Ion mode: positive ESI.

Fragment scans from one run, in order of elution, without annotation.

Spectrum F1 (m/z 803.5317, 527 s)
81.0718 Th, 4
109.1006 Th, 4
117.0896 Th, 4
133.0879 Th, 4
147.0821 Th, 3
147.1172 Th, 3
199.1318 Th, 4
243.1653 Th, 4
277.2161 Th, 7
283.2654 Th, 7
305.2514 Th, 4
307.2618 Th, 29
309.2769 Th, 30
310.2833 Th, 13
311.2981 Th, 4
323.2493 Th, 3
441.3645 Th, 4
531.3796 Th, 4
715.9749 Th, 4
784.0299 Th, 4
799.5164 Th, 12
800.0332 Th, 16
800.5220 Th, 13
801.0151 Th, 12
801.5141 Th, 98
801.6476 Th, 4
802.0172 Th, 76
803.5305 Th, 100

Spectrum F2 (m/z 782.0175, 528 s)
89.0590 Th, 3
133.0840 Th, 6
177.1121 Th, 5
267.1218 Th, 4
277.2167 Th, 3
283.2621 Th, 13
284.2693 Th, 4
288.0641 Th, 4
306.2472 Th, 4
307.2634 Th, 25
308.2692 Th, 5
309.2775 Th, 45
310.2766 Th, 3
311.2974 Th, 4
321.2439 Th, 5
323.2598 Th, 3
437.2361 Th, 4
453.3162 Th, 3
576.3978 Th, 4
778.0079 Th, 12
778.5258 Th, 11
779.0087 Th, 9
779.5029 Th, 100
780.0071 Th, 95
780.4391 Th, 5
780.5078 Th, 69
782.0178 Th, 88

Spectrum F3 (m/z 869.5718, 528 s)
93.0697 Th, 4
177.1166 Th, 5
283.2586 Th, 4
307.2570 Th, 13
309.2794 Th, 33
310.2802 Th, 5
323.2557 Th, 5
411.3107 Th, 3
782.0264 Th, 10
783.0227 Th, 5
808.9723 Th, 4
823.5337 Th, 3
824.5358 Th, 4
859.0656 Th, 3
865.0271 Th, 3
865.5398 Th, 12
865.6270 Th, 9
866.0627 Th, 18
866.2071 Th, 3
866.2896 Th, 3
866.5682 Th, 14
867.0659 Th, 12
867.2296 Th, 3
867.5839 Th, 22
868.0604 Th, 23
869.5667 Th, 100

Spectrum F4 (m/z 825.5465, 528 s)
109.0992 Th, 2
133.0876 Th, 5
177.1107 Th, 3
199.1348 Th, 2
264.2446 Th, 2
279.2277 Th, 2
283.2585 Th, 2
307.2643 Th, 11
308.2653 Th, 5
309.2794 Th, 25
310.2812 Th, 6
311.2912 Th, 4
655.4419 Th, 2
737.9832 Th, 2
746.5036 Th, 3
746.9932 Th, 2
752.4335 Th, 2
805.5475 Th, 4
806.5513 Th, 3
821.5286 Th, 9
821.6208 Th, 4
822.0376 Th, 10
822.5371 Th, 13
822.6188 Th, 5
823.0532 Th, 8
823.5313 Th, 27
824.0339 Th, 26
825.5433 Th, 100

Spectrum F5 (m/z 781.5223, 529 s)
81.0698 Th, 3
87.0438 Th, 3
99.0796 Th, 3
133.0883 Th, 9
138.0927 Th, 3
263.2345 Th, 3
277.2200 Th, 3
283.2662 Th, 6
284.2652 Th, 4
293.2164 Th, 3
307.2594 Th, 13
308.2706 Th, 3
309.2801 Th, 28
310.2838 Th, 11
311.2938 Th, 5
324.2572 Th, 3
411.3629 Th, 3
606.3926 Th, 3
760.7127 Th, 3
777.5094 Th, 9
777.5640 Th, 4
777.9982 Th, 10
778.5128 Th, 7
778.5575 Th, 5
779.0305 Th, 6
779.5028 Th, 86
780.0035 Th, 91
781.5150 Th, 100

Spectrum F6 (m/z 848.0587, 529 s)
87.0443 Th, 3
199.1275 Th, 3
277.2151 Th, 4
283.2644 Th, 5
307.2614 Th, 12
308.2646 Th, 4
309.2776 Th, 18
310.2867 Th, 4
311.2966 Th, 4
323.2627 Th, 4
335.2953 Th, 3
345.2745 Th, 3
728.4734 Th, 3
730.6635 Th, 3
760.0059 Th, 3
760.5104 Th, 3
766.4930 Th, 5
767.4990 Th, 4
805.6054 Th, 3
844.0473 Th, 14
844.5425 Th, 20
845.0641 Th, 11
845.5433 Th, 14
845.6732 Th, 3
845.8241 Th, 3
846.0462 Th, 13
846.5536 Th, 33
848.0618 Th, 100

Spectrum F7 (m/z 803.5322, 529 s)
89.0605 Th, 3
95.0856 Th, 3
117.0913 Th, 2
133.0865 Th, 2
171.1362 Th, 2
188.1401 Th, 2
199.1324 Th, 2
263.2362 Th, 2
283.2608 Th, 5
284.2608 Th, 2
307.2649 Th, 15
308.2665 Th, 3
309.2794 Th, 26
310.2813 Th, 6
323.2592 Th, 3
722.9674 Th, 2
724.5007 Th, 2
782.5092 Th, 1
783.5411 Th, 2
784.0400 Th, 2
784.5323 Th, 2
799.5212 Th, 9
800.0224 Th, 10
800.5161 Th, 13
801.0451 Th, 7
801.5152 Th, 34
802.0172 Th, 27
803.5305 Th, 100

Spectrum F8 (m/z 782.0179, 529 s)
89.0595 Th, 3
95.0875 Th, 2
121.1018 Th, 2
123.1147 Th, 3
133.0844 Th, 5
133.1053 Th, 2
229.1384 Th, 2
245.2290 Th, 3
263.2393 Th, 3
279.2259 Th, 2
283.2628 Th, 4
307.2618 Th, 13
308.2643 Th, 4
309.2789 Th, 32
310.2815 Th, 6
323.2668 Th, 3
324.2605 Th, 2
501.3014 Th, 2
726.4695 Th, 2
744.4956 Th, 2
778.0015 Th, 8
778.5037 Th, 11
778.9158 Th, 2
778.9871 Th, 5
779.5005 Th, 56
780.0054 Th, 51
780.5084 Th, 51
782.0179 Th, 100

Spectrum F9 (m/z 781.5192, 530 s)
89.0599 Th, 3
95.0863 Th, 2
109.1040 Th, 2
133.0865 Th, 3
145.0842 Th, 2
233.1660 Th, 2
263.2362 Th, 2
283.2655 Th, 3
307.2646 Th, 14
308.2698 Th, 2
309.2791 Th, 19
310.2824 Th, 6
311.2918 Th, 3
321.2407 Th, 4
323.2596 Th, 4
325.2766 Th, 2
745.5027 Th, 2
762.5308 Th, 2
777.5035 Th, 5
777.5485 Th, 3
778.0187 Th, 5
778.5032 Th, 7
778.5461 Th, 3
778.5931 Th, 2
779.0327 Th, 5
779.5057 Th, 45
780.0045 Th, 28
781.5161 Th, 100

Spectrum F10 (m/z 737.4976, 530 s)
89.0608 Th, 3
121.0990 Th, 4
133.0836 Th, 3
161.1314 Th, 5
245.2280 Th, 3
250.2519 Th, 3
262.2522 Th, 33
263.2494 Th, 4
277.2151 Th, 4
279.2349 Th, 3
280.2607 Th, 7
283.2660 Th, 8
307.2640 Th, 15
309.2796 Th, 25
310.2807 Th, 5
311.2961 Th, 4
532.5100 Th, 3
544.5119 Th, 11
562.5196 Th, 11
718.0024 Th, 3
724.5696 Th, 12
733.9691 Th, 5
734.5310 Th, 3
734.9987 Th, 6
735.2996 Th, 3
735.4776 Th, 100
735.9780 Th, 86
737.4888 Th, 88

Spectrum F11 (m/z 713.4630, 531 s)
89.0606 Th, 8
95.0840 Th, 7
121.1026 Th, 4
133.0887 Th, 7
209.1529 Th, 4
227.1318 Th, 5
245.2326 Th, 4
262.2582 Th, 4
277.2175 Th, 9
283.2598 Th, 19
284.2695 Th, 6
305.2526 Th, 5
307.2625 Th, 17
309.2838 Th, 36
310.2816 Th, 13
311.2916 Th, 10
321.2425 Th, 6
323.2551 Th, 7
365.2663 Th, 4
702.9797 Th, 6
709.9564 Th, 6
710.4680 Th, 12
710.5366 Th, 11
710.9733 Th, 9
711.4637 Th, 9
711.5227 Th, 8
711.5810 Th, 4
713.4614 Th, 100

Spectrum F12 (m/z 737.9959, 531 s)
89.0593 Th, 4
95.0889 Th, 4
161.1351 Th, 4
245.2271 Th, 4
250.2564 Th, 4
262.2531 Th, 43
263.2510 Th, 8
277.2171 Th, 5
280.2629 Th, 7
283.2618 Th, 12
284.2638 Th, 3
307.2615 Th, 18
308.2615 Th, 6
309.2781 Th, 39
310.2727 Th, 8
311.2921 Th, 4
544.5087 Th, 7
562.5183 Th, 17
717.9963 Th, 4
724.5781 Th, 19
725.5845 Th, 6
734.4625 Th, 5
734.5015 Th, 5
735.0098 Th, 9
735.4758 Th, 74
735.9764 Th, 57
736.4810 Th, 62
737.9927 Th, 100

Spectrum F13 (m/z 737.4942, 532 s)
89.0599 Th, 2
165.1633 Th, 2
177.1179 Th, 2
245.2224 Th, 3
250.2546 Th, 4
262.2546 Th, 14
263.2539 Th, 3
265.2529 Th, 2
280.2622 Th, 4
299.0633 Th, 2
307.2617 Th, 16
308.2695 Th, 4
309.2778 Th, 27
310.2803 Th, 5
311.2971 Th, 2
323.2571 Th, 2
412.3883 Th, 2
544.5109 Th, 4
562.5239 Th, 6
724.5652 Th, 11
733.9833 Th, 2
734.5020 Th, 4
734.9896 Th, 4
735.4776 Th, 53
735.9770 Th, 38
737.4920 Th, 100

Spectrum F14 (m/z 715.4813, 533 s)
81.0681 Th, 3
89.0594 Th, 5
123.1132 Th, 2
133.0993 Th, 2
139.1126 Th, 3
171.1013 Th, 3
261.2170 Th, 3
265.2633 Th, 2
283.2613 Th, 11
307.2645 Th, 13
308.2714 Th, 3
309.2793 Th, 29
310.2809 Th, 11
311.2906 Th, 5
312.3001 Th, 3
321.2484 Th, 5
409.3318 Th, 2
656.4147 Th, 2
703.9628 Th, 2
711.5681 Th, 2
712.4395 Th, 3
712.4782 Th, 3
712.9927 Th, 5
713.1938 Th, 3
713.4622 Th, 66
713.5794 Th, 4
713.9664 Th, 50
715.4766 Th, 100

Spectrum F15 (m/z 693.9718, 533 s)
89.0576 Th, 6
133.0855 Th, 8
149.1340 Th, 4
165.1630 Th, 4
219.2137 Th, 5
223.1692 Th, 6
234.1905 Th, 4
245.2283 Th, 5
283.2626 Th, 17
307.2623 Th, 11
308.2764 Th, 4
309.2770 Th, 49
310.2810 Th, 9
311.2860 Th, 7
349.1762 Th, 4
507.4429 Th, 5
520.3317 Th, 4
673.4847 Th, 4
690.4568 Th, 7
691.3495 Th, 4
691.4501 Th, 88
691.5391 Th, 4
691.9507 Th, 100
692.4575 Th, 73
693.9683 Th, 76

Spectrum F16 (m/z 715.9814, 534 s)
87.0446 Th, 2
89.0600 Th, 4
109.1016 Th, 2
117.0919 Th, 2
133.0853 Th, 4
177.1101 Th, 3
245.2255 Th, 4
265.2519 Th, 4
283.2616 Th, 10
305.2481 Th, 2
307.2635 Th, 17
308.2645 Th, 3
309.2767 Th, 32
310.2792 Th, 6
312.2962 Th, 2
321.2432 Th, 2
323.2595 Th, 4
695.4675 Th, 3
695.9764 Th, 2
711.9675 Th, 2
712.4668 Th, 4
712.5522 Th, 2
712.9778 Th, 4
713.3755 Th, 2
713.4600 Th, 47
713.9650 Th, 48
714.4705 Th, 49
715.9797 Th, 100

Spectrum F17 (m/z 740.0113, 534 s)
133.0844 Th, 2
245.2306 Th, 2
250.2529 Th, 3
262.2533 Th, 28
263.2594 Th, 4
280.2693 Th, 2
283.2636 Th, 3
307.2635 Th, 8
309.2775 Th, 15
310.2806 Th, 3
544.5062 Th, 5
562.5253 Th, 12
563.5175 Th, 3
580.5380 Th, 2
724.5715 Th, 13
725.5747 Th, 5
735.9645 Th, 3
736.4870 Th, 18
736.9848 Th, 16
737.4898 Th, 100
737.9938 Th, 88
738.4954 Th, 51

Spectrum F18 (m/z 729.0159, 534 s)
89.0620 Th, 20
95.0849 Th, 10
111.1134 Th, 13
133.0884 Th, 19
215.1462 Th, 14
221.1378 Th, 16
222.1454 Th, 14
263.2404 Th, 13
279.2400 Th, 12
283.2606 Th, 41
307.2647 Th, 80
308.2658 Th, 17
309.2782 Th, 100
310.2777 Th, 47
311.2859 Th, 12
323.2561 Th, 11
449.2419 Th, 12
519.3332 Th, 10
571.3516 Th, 11
724.9886 Th, 17
725.4868 Th, 68
725.9730 Th, 47
726.4492 Th, 16
726.4971 Th, 21
726.9826 Th, 15
727.2864 Th, 14
727.4551 Th, 18
727.4996 Th, 14

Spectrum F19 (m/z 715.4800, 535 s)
133.0875 Th, 3
135.1135 Th, 1
151.1443 Th, 1
179.1738 Th, 1
199.1285 Th, 1
263.2347 Th, 2
265.2525 Th, 2
283.2659 Th, 4
307.2611 Th, 15
308.2696 Th, 3
309.2788 Th, 24
310.2806 Th, 5
311.2889 Th, 2
321.2441 Th, 2
323.2559 Th, 3
696.4889 Th, 1
703.4775 Th, 2
703.9860 Th, 1
704.4984 Th, 2
711.9808 Th, 1
712.4917 Th, 3
712.5809 Th, 1
712.9737 Th, 2
713.0035 Th, 2
713.4623 Th, 23
713.5449 Th, 3
713.9656 Th, 25
715.4797 Th, 100

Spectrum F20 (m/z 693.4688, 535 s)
89.0620 Th, 3
95.0891 Th, 4
133.0858 Th, 7
161.1290 Th, 5
182.1648 Th, 3
225.1715 Th, 3
257.1363 Th, 2
271.1983 Th, 2
277.2200 Th, 3
283.2660 Th, 10
307.2627 Th, 25
308.2641 Th, 11
309.2759 Th, 26
310.2831 Th, 10
311.2872 Th, 4
321.2422 Th, 3
323.0905 Th, 2
324.1488 Th, 3
411.3549 Th, 4
417.2728 Th, 3
676.7500 Th, 3
690.4316 Th, 3
690.4881 Th, 3
690.5262 Th, 3
691.4507 Th, 69
691.9514 Th, 49
693.4653 Th, 100

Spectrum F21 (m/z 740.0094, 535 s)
250.2572 Th, 2
262.2538 Th, 21
263.2561 Th, 3
265.2523 Th, 2
280.2638 Th, 2
283.2599 Th, 3
307.2613 Th, 5
308.2640 Th, 2
309.2755 Th, 9
310.2809 Th, 4
544.5078 Th, 3
562.5209 Th, 13
724.5733 Th, 11
725.5770 Th, 5
735.9725 Th, 3
736.4835 Th, 14
736.9821 Th, 14
737.4916 Th, 100
737.9929 Th, 70
738.4944 Th, 45

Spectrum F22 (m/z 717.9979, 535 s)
133.0856 Th, 2
263.2386 Th, 3
283.2614 Th, 4
307.2623 Th, 8
309.2802 Th, 12
310.2834 Th, 4
713.9550 Th, 3
714.4728 Th, 13
714.9718 Th, 15
715.4783 Th, 100
715.9782 Th, 75
716.4811 Th, 52

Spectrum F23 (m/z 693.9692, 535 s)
89.0598 Th, 5
133.0884 Th, 5
245.2283 Th, 4
263.2369 Th, 8
265.2513 Th, 5
277.2226 Th, 4
283.2625 Th, 10
284.2680 Th, 5
307.2622 Th, 26
308.2634 Th, 3
309.2775 Th, 41
309.3275 Th, 3
310.2836 Th, 5
311.2902 Th, 4
323.2634 Th, 5
325.2715 Th, 3
437.3188 Th, 3
449.2377 Th, 3
673.4620 Th, 2
682.9847 Th, 2
690.4711 Th, 3
690.9453 Th, 7
691.4506 Th, 58
691.9536 Th, 55
692.4554 Th, 51
693.9654 Th, 100

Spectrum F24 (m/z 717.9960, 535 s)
283.2665 Th, 3
307.2620 Th, 7
309.2800 Th, 15
310.2830 Th, 3
713.9828 Th, 3
714.4691 Th, 16
714.9720 Th, 13
715.4792 Th, 100
715.9802 Th, 74
716.4818 Th, 37

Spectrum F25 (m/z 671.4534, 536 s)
100.0877 Th, 7
121.1014 Th, 7
137.1084 Th, 6
177.1654 Th, 6
221.1407 Th, 5
239.1512 Th, 8
272.1063 Th, 5
283.2623 Th, 25
293.7007 Th, 6
295.2262 Th, 6
305.2414 Th, 5
307.2584 Th, 20
308.2731 Th, 10
309.2762 Th, 31
310.2806 Th, 12
320.3357 Th, 6
321.2094 Th, 5
321.2416 Th, 9
423.2990 Th, 6
426.3477 Th, 6
441.2592 Th, 7
668.4495 Th, 16
668.4891 Th, 8
668.9412 Th, 11
669.4325 Th, 86
669.9404 Th, 88
671.4529 Th, 100

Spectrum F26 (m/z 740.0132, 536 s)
262.2547 Th, 13
263.2570 Th, 2
307.2619 Th, 6
309.2791 Th, 13
544.5059 Th, 3
562.5200 Th, 4
563.5142 Th, 2
724.5750 Th, 9
725.5828 Th, 2
736.4874 Th, 22
736.9843 Th, 15
737.4905 Th, 100
737.9935 Th, 92
738.4963 Th, 44

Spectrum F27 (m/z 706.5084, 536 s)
79.0469 Th, 8
133.0845 Th, 18
170.1238 Th, 8
175.1697 Th, 8
221.1406 Th, 12
263.2389 Th, 18
277.2325 Th, 8
283.2640 Th, 37
289.1903 Th, 9
307.2628 Th, 61
308.2688 Th, 9
309.2814 Th, 100
310.2814 Th, 34
321.1922 Th, 14
323.2604 Th, 9
327.1997 Th, 8
333.2764 Th, 11
419.1307 Th, 10
575.3730 Th, 10
661.9038 Th, 9
702.4767 Th, 28
702.9728 Th, 58
703.4261 Th, 16
703.4760 Th, 60
703.9600 Th, 30
704.0181 Th, 12
704.4683 Th, 9
704.5214 Th, 10

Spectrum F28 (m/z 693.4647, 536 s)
123.1149 Th, 2
133.0860 Th, 4
177.1106 Th, 2
245.2263 Th, 3
263.2397 Th, 4
265.2422 Th, 2
283.2562 Th, 3
307.2600 Th, 15
308.2673 Th, 3
309.2780 Th, 23
310.2839 Th, 6
321.2412 Th, 1
323.2594 Th, 2
423.2931 Th, 1
690.4510 Th, 4
690.9781 Th, 3
691.4565 Th, 26
691.5826 Th, 2
691.9550 Th, 20
693.4663 Th, 100

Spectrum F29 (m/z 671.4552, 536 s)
133.0858 Th, 10
175.0898 Th, 6
177.1090 Th, 4
199.1300 Th, 6
245.2338 Th, 6
247.1020 Th, 5
247.2431 Th, 4
250.1197 Th, 5
263.2487 Th, 6
277.1678 Th, 5
283.2615 Th, 10
284.2650 Th, 11
307.2653 Th, 25
308.2658 Th, 12
309.2804 Th, 52
310.2796 Th, 15
311.3007 Th, 5
325.2137 Th, 5
478.3655 Th, 5
555.3951 Th, 4
651.9402 Th, 6
667.5211 Th, 4
668.2754 Th, 4
668.4343 Th, 5
668.9434 Th, 9
669.4357 Th, 60
669.9415 Th, 26
671.4581 Th, 100

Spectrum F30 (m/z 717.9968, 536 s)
283.2639 Th, 3
307.2630 Th, 9
309.2780 Th, 13
310.2823 Th, 4
323.2560 Th, 3
714.4714 Th, 19
714.9731 Th, 14
715.4780 Th, 100
715.9801 Th, 92
716.4799 Th, 39

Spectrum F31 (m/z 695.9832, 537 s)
283.2643 Th, 4
307.2678 Th, 8
309.2785 Th, 24
310.2832 Th, 6
311.2915 Th, 2
323.2542 Th, 3
692.4559 Th, 18
692.9554 Th, 9
693.4642 Th, 100
693.9680 Th, 70
694.4682 Th, 36

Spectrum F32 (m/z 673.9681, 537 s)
95.0828 Th, 5
135.1154 Th, 4
149.1307 Th, 3
181.1501 Th, 3
207.1408 Th, 3
284.2623 Th, 3
284.3200 Th, 4
307.2602 Th, 12
308.2714 Th, 4
309.2780 Th, 23
310.2777 Th, 9
311.2926 Th, 3
323.2458 Th, 5
389.2381 Th, 4
410.5048 Th, 4
447.2834 Th, 3
537.2816 Th, 3
669.3714 Th, 4
670.4392 Th, 23
670.9537 Th, 10
671.4532 Th, 100
671.9529 Th, 63
672.4550 Th, 31

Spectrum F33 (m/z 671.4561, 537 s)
108.0743 Th, 3
127.1082 Th, 3
141.0172 Th, 3
151.1459 Th, 3
175.1349 Th, 4
247.2374 Th, 3
266.2574 Th, 3
283.2643 Th, 7
284.2492 Th, 3
295.2715 Th, 3
307.2643 Th, 13
308.2604 Th, 4
309.2793 Th, 22
310.2840 Th, 8
431.2654 Th, 3
473.2321 Th, 3
668.4544 Th, 7
668.9772 Th, 3
669.4347 Th, 21
669.5085 Th, 6
669.9446 Th, 21
671.4539 Th, 100

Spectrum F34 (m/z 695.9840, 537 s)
283.2559 Th, 2
307.2712 Th, 5
309.2778 Th, 13
310.2837 Th, 5
323.2573 Th, 2
692.4594 Th, 13
692.9582 Th, 13
693.4637 Th, 100
693.9680 Th, 59
694.4675 Th, 23

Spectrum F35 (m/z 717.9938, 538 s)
283.2664 Th, 3
307.2696 Th, 4
308.2681 Th, 2
309.2784 Th, 14
310.2865 Th, 3
323.2573 Th, 2
714.4706 Th, 17
714.9741 Th, 17
715.4772 Th, 100
715.9803 Th, 75
716.4810 Th, 45

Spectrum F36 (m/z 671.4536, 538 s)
81.0711 Th, 3
89.0590 Th, 2
125.1357 Th, 3
209.1287 Th, 2
245.2278 Th, 4
247.2467 Th, 2
263.2360 Th, 2
265.2523 Th, 4
283.2579 Th, 5
284.2675 Th, 2
305.1570 Th, 2
307.2632 Th, 21
308.2701 Th, 5
309.2778 Th, 26
310.2839 Th, 7
311.7013 Th, 2
321.2421 Th, 3
369.2401 Th, 2
422.2738 Th, 2
532.3462 Th, 2
648.2903 Th, 2
661.9519 Th, 2
668.4723 Th, 3
668.9313 Th, 3
669.4403 Th, 23
669.5115 Th, 4
669.9348 Th, 17
671.4510 Th, 100

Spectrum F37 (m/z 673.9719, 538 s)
81.0716 Th, 4
89.0609 Th, 3
94.0694 Th, 2
99.0797 Th, 2
171.1412 Th, 3
245.2301 Th, 2
247.2433 Th, 2
263.2300 Th, 3
265.2531 Th, 4
283.2499 Th, 2
297.2135 Th, 2
307.2639 Th, 15
308.2645 Th, 3
309.2782 Th, 18
310.2836 Th, 7
422.7715 Th, 2
494.2939 Th, 2
571.3946 Th, 2
627.5220 Th, 2
670.4410 Th, 15
670.5290 Th, 2
670.9500 Th, 17
671.4523 Th, 100
671.6156 Th, 5
671.9534 Th, 88
672.4582 Th, 42
673.9637 Th, 3

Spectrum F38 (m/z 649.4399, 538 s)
106.0834 Th, 6
119.0881 Th, 7
123.1152 Th, 6
133.1011 Th, 9
147.1149 Th, 8
175.1303 Th, 7
176.7876 Th, 6
201.1088 Th, 10
239.1637 Th, 13
263.2394 Th, 9
284.2549 Th, 6
307.2638 Th, 23
309.2765 Th, 37
323.0821 Th, 7
323.2433 Th, 6
329.2333 Th, 9
448.3751 Th, 6
552.3842 Th, 7
596.9182 Th, 6
629.4781 Th, 11
631.4773 Th, 7
646.4148 Th, 9
646.4867 Th, 9
646.5386 Th, 26
647.4287 Th, 41
647.5334 Th, 15
647.9233 Th, 32
649.4402 Th, 100

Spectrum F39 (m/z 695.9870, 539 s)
89.0615 Th, 2
263.2378 Th, 4
307.2609 Th, 8
309.2773 Th, 12
692.4602 Th, 17
692.9584 Th, 23
693.4657 Th, 100
693.9656 Th, 93
694.4682 Th, 35
695.9888 Th, 2

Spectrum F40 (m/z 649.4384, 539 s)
82.0725 Th, 5
95.0883 Th, 7
97.1027 Th, 5
109.0989 Th, 6
133.0860 Th, 6
173.1376 Th, 5
175.0977 Th, 5
245.2263 Th, 5
263.2393 Th, 18
277.2149 Th, 5
283.2557 Th, 10
307.2650 Th, 22
308.2559 Th, 5
309.2788 Th, 33
329.2262 Th, 7
355.2806 Th, 5
408.3673 Th, 5
433.2338 Th, 5
466.7929 Th, 5
468.3152 Th, 8
612.2960 Th, 5
646.3984 Th, 6
646.4786 Th, 6
646.5471 Th, 8
647.4357 Th, 39
647.5144 Th, 9
647.9229 Th, 22
649.4377 Th, 100

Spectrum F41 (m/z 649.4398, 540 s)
81.0732 Th, 4
89.0598 Th, 5
117.0905 Th, 6
123.1184 Th, 4
157.1204 Th, 3
225.1621 Th, 4
237.1931 Th, 4
239.1621 Th, 8
245.2228 Th, 4
265.2560 Th, 4
283.2662 Th, 5
307.2617 Th, 15
308.2668 Th, 7
309.2782 Th, 29
310.2886 Th, 9
323.2605 Th, 5
349.2624 Th, 5
373.2527 Th, 4
607.8948 Th, 5
629.9504 Th, 5
631.4192 Th, 4
633.9907 Th, 4
646.5389 Th, 8
647.4238 Th, 23
647.4833 Th, 7
647.9301 Th, 28
649.4383 Th, 100

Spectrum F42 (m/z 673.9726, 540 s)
105.0706 Th, 2
133.0848 Th, 2
159.1202 Th, 2
263.2368 Th, 4
283.2528 Th, 4
307.2622 Th, 5
308.2666 Th, 4
309.2772 Th, 13
310.2818 Th, 3
493.2640 Th, 3
670.3886 Th, 2
670.4450 Th, 24
670.9468 Th, 25
671.4519 Th, 100
671.5773 Th, 3
671.9509 Th, 82
672.1591 Th, 2
672.4572 Th, 39
673.9673 Th, 3

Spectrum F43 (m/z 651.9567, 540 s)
81.0704 Th, 5
95.0881 Th, 6
109.0992 Th, 6
117.0929 Th, 6
118.0765 Th, 3
121.1002 Th, 4
215.1256 Th, 4
245.2281 Th, 4
263.2361 Th, 5
265.2455 Th, 9
267.1790 Th, 4
283.2602 Th, 9
291.2218 Th, 4
307.2643 Th, 14
308.2686 Th, 5
309.2810 Th, 25
329.2421 Th, 4
373.2295 Th, 4
411.3693 Th, 5
440.9746 Th, 5
488.3163 Th, 4
573.0207 Th, 3
591.3725 Th, 4
648.4247 Th, 12
648.9248 Th, 8
649.4373 Th, 100
649.9401 Th, 68
650.4457 Th, 27

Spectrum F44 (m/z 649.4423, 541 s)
89.0586 Th, 7
91.0552 Th, 5
108.0869 Th, 3
133.0841 Th, 4
147.1167 Th, 3
245.2243 Th, 5
249.2270 Th, 5
263.2422 Th, 5
265.2520 Th, 6
284.2670 Th, 4
307.2621 Th, 13
308.2682 Th, 9
309.2805 Th, 45
310.2776 Th, 8
323.2617 Th, 3
331.2676 Th, 3
411.3654 Th, 7
412.3569 Th, 4
561.8432 Th, 4
569.5795 Th, 4
629.4555 Th, 7
646.5286 Th, 9
646.7526 Th, 4
646.9583 Th, 3
647.4569 Th, 15
647.5316 Th, 8
647.9285 Th, 18
649.4393 Th, 100

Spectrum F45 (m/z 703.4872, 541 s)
121.1000 Th, 6
133.0862 Th, 16
145.0851 Th, 5
153.1264 Th, 8
177.1047 Th, 7
215.1516 Th, 6
266.2577 Th, 5
283.2653 Th, 10
307.2616 Th, 19
308.2693 Th, 6
309.2745 Th, 29
310.2845 Th, 12
311.2910 Th, 8
323.2557 Th, 22
324.2645 Th, 10
533.3008 Th, 5
608.0095 Th, 6
636.8946 Th, 7
699.9388 Th, 13
699.9824 Th, 8
700.1176 Th, 5
700.4521 Th, 33
700.9644 Th, 28
701.4597 Th, 78
701.5248 Th, 15
701.5743 Th, 8
701.9638 Th, 100
703.4781 Th, 44

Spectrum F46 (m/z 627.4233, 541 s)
89.0543 Th, 8
199.1276 Th, 7
226.9816 Th, 7
243.9508 Th, 7
270.9344 Th, 11
289.9521 Th, 7
307.2605 Th, 11
308.2717 Th, 9
309.2845 Th, 14
311.2895 Th, 11
363.1710 Th, 7
411.3950 Th, 7
411.9663 Th, 7
475.9868 Th, 7
542.0215 Th, 17
581.3077 Th, 7
606.5641 Th, 7
621.9763 Th, 9
622.0633 Th, 9
623.0370 Th, 18
624.0339 Th, 100
624.4100 Th, 12
625.0426 Th, 14
625.4116 Th, 20
625.4573 Th, 10
625.5121 Th, 10
625.8810 Th, 8
627.4207 Th, 33

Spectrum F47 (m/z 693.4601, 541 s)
81.0693 Th, 2
101.0621 Th, 1
117.0893 Th, 1
133.0854 Th, 3
175.1318 Th, 1
177.1142 Th, 2
251.2388 Th, 1
263.2329 Th, 1
265.1634 Th, 2
265.2457 Th, 1
279.2295 Th, 2
283.2669 Th, 2
307.2620 Th, 7
309.2769 Th, 16
310.2840 Th, 3
311.2924 Th, 3
323.2569 Th, 3
367.2467 Th, 1
673.9667 Th, 2
676.6586 Th, 1
690.4838 Th, 3
690.9857 Th, 4
691.4527 Th, 7
691.7819 Th, 1
691.8623 Th, 1
691.9512 Th, 6
693.4640 Th, 100

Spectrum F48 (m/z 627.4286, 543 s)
89.0618 Th, 5
95.0834 Th, 7
199.1300 Th, 9
208.9981 Th, 6
226.9218 Th, 7
284.2632 Th, 6
290.9210 Th, 6
309.2800 Th, 14
344.1788 Th, 5
349.2461 Th, 5
350.2990 Th, 5
379.1465 Th, 5
397.3233 Th, 5
457.9929 Th, 6
542.0122 Th, 15
565.1260 Th, 7
570.5327 Th, 8
589.5542 Th, 7
621.3342 Th, 6
622.0233 Th, 14
623.0424 Th, 6
624.0328 Th, 100
624.4332 Th, 11
624.9473 Th, 5
625.0372 Th, 22
625.4114 Th, 17
625.4399 Th, 16
627.4247 Th, 42

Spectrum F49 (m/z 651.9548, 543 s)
83.0893 Th, 4
95.0868 Th, 6
99.0291 Th, 4
108.0835 Th, 4
117.0901 Th, 4
180.0840 Th, 4
189.1152 Th, 4
215.1271 Th, 5
215.1569 Th, 4
251.2418 Th, 5
307.2639 Th, 6
309.2788 Th, 20
310.2895 Th, 5
323.0865 Th, 7
324.2639 Th, 5
329.2265 Th, 4
373.2514 Th, 8
412.3728 Th, 6
479.3630 Th, 5
508.3074 Th, 6
648.4256 Th, 18
648.4760 Th, 5
648.9295 Th, 24
649.4389 Th, 100
649.5869 Th, 4
649.9423 Th, 71
650.3162 Th, 4
650.4396 Th, 24

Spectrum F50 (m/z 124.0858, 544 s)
83.0609 Th, 2
124.0874 Th, 100

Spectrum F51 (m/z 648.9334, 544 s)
95.0852 Th, 11
118.0903 Th, 13
233.8140 Th, 12
245.2238 Th, 12
305.2468 Th, 11
309.2793 Th, 69
323.0856 Th, 15
346.2382 Th, 11
353.2718 Th, 11
363.2597 Th, 10
367.3614 Th, 10
379.2529 Th, 12
451.3118 Th, 12
477.3172 Th, 9
483.3785 Th, 12
511.4419 Th, 10
519.8623 Th, 11
634.5810 Th, 10
645.4327 Th, 19
645.9435 Th, 11
646.4130 Th, 15
646.4603 Th, 14
646.5292 Th, 28
646.9591 Th, 15
647.4285 Th, 33
648.9290 Th, 100
